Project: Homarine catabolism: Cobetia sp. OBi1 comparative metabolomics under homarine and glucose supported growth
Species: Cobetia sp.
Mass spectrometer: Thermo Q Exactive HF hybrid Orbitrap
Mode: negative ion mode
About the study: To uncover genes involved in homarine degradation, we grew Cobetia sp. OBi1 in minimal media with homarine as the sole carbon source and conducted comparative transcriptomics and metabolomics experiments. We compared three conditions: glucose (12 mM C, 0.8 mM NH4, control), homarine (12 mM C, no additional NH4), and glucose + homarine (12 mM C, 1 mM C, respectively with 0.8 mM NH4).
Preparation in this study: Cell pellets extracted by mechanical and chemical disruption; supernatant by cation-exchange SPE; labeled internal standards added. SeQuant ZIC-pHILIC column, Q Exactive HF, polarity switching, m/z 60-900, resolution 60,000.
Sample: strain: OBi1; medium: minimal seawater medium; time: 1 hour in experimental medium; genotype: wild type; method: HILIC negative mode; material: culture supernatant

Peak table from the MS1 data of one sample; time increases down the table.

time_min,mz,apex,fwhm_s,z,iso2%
1.46,193.087,1.8e5,7,-,-
1.46,283.135,1.4e5,10,-,-
1.46,225.091,1.3e5,7,-,-
1.46,255.070,1.3e5,6,-,-
1.46,235.098,1.2e5,9,-,-
1.46,311.130,8.7e4,6,-,-
1.46,225.150,8.1e4,8,-,-
1.47,255.026,2.9e5,5,-,-
1.47,281.082,2.3e5,6,-,-
1.47,307.098,1.8e5,8,-,-
1.47,221.155,1.6e5,15,-,-
1.47,209.154,1.4e5,10,-,-
1.47,278.006,1.4e5,8,-,-
1.47,241.054,1.2e5,8,-,-
1.47,263.108,1.1e5,6,-,-
1.47,265.124,1.1e5,8,-,-
1.47,271.098,1.0e5,8,-,-
1.47,277.124,9.5e4,7,-,-
1.47,269.140,8.8e4,6,-,-
1.47,224.038,7.0e4,6,-,-
1.47,233.155,6.8e4,6,-,-
1.49,235.113,2.7e5,7,-,-
1.49,249.113,2.2e5,8,-,-
1.49,315.070,2.1e5,6,-,-
1.49,293.119,1.6e5,9,-,-
1.49,257.119,1.3e5,7,-,-
1.49,247.098,9.3e4,8,-,-
1.49,207.103,9.0e4,6,-,-
1.49,295.134,7.9e4,8,-,-
1.49,227.058,7.8e4,14,-,-
1.49,317.140,7.3e4,8,-,-
1.50,281.151,3.5e5,6,-,-
1.50,210.023,3.1e5,6,-,-
1.50,233.020,2.1e5,5,-,-
1.50,247.134,1.2e5,7,-,-
1.50,249.150,1.2e5,9,-,-
1.50,146.024,1.2e5,9,-,-
1.50,297.077,1.1e5,5,-,-
1.50,299.129,1.0e5,10,-,-
1.50,107.037,7.8e4,6,-,-
1.52,251.108,3.5e5,8,-,-
1.52,266.104,2.5e5,7,-,-
1.52,279.103,2.3e5,7,-,-
1.52,229.145,1.6e5,4,-,-
1.52,231.103,1.4e5,8,-,-
1.52,325.109,1.1e5,8,-,-
1.52,289.054,9.9e4,6,-,-
1.52,291.124,7.0e4,8,-,-
1.53,213.150,5.3e5,7,-,-
1.53,258.008,2.4e5,6,-,-
1.53,297.114,1.5e5,10,-,-
1.53,295.156,8.8e4,7,-,-
1.55,193.050,2.0e5,3,-,-
1.55,191.107,1.5e5,7,-,-
1.55,249.033,1.1e5,4,-,-
1.56,202.108,5.3e5,7,-,-
1.56,165.055,3.1e5,7,-,-
1.56,223.113,1.9e5,4,-,-
1.56,287.038,1.8e5,5,-,-
1.56,249.092,1.7e5,7,-,-
1.56,182.009,1.6e5,5,-,-
1.58,199.134,4.5e5,14,-,-
1.58,253.051,3.8e5,6,-,-
1.58,96.984,1.9e5,11,-,-
1.60,194.082,4.5e5,8,-,-
1.60,159.102,3.3e5,13,-,-
1.61,227.202,2.5e5,12,-,-
1.61,113.035,2.5e5,12,-,-
1.63,211.280,4.8e5,9,-,-
1.63,212.874,4.6e5,10,-,-
1.63,336.328,4.3e5,42,-,-
1.63,230.013,4.0e5,5,-,-
1.63,199.170,3.3e5,38,-,-
1.63,123.988,1.8e5,10,-,-
1.64,231.992,4.6e5,6,-,-
1.64,92.049,4.3e5,14,-,-
1.64,248.080,4.3e5,9,-,-
1.64,135.035,3.6e5,12,-,-
1.64,227.239,3.5e5,10,-,-
1.66,148.112,5.4e5,9,-,-
1.66,284.268,5.1e5,127,-,-
1.66,61.001,5.0e5,11,-,-
1.66,235.122,3.3e5,61,-,-
1.66,211.067,2.6e5,10,-,-
1.66,165.019,2.5e5,24,-,-
1.67,283.638,2.7e5,15,-,-
1.67,63.961,2.6e5,9,-,-
1.69,114.019,2.3e5,17,-,-
1.71,225.056,5.4e5,8,-,-
1.71,165.040,5.4e5,6,-,-
1.71,198.059,5.3e5,6,-,-
1.71,201.149,3.6e5,11,-,-
1.71,136.051,3.4e5,9,-,-
1.71,225.023,2.9e5,6,-,-
1.71,166.050,1.8e5,7,-,-
1.71,211.007,1.7e5,6,-,-
1.74,185.027,2.9e5,6,-,-
1.74,278.916,2.2e5,4,-,-
1.75,207.012,4.5e5,5,-,-
1.75,297.153,3.0e5,127,-,-
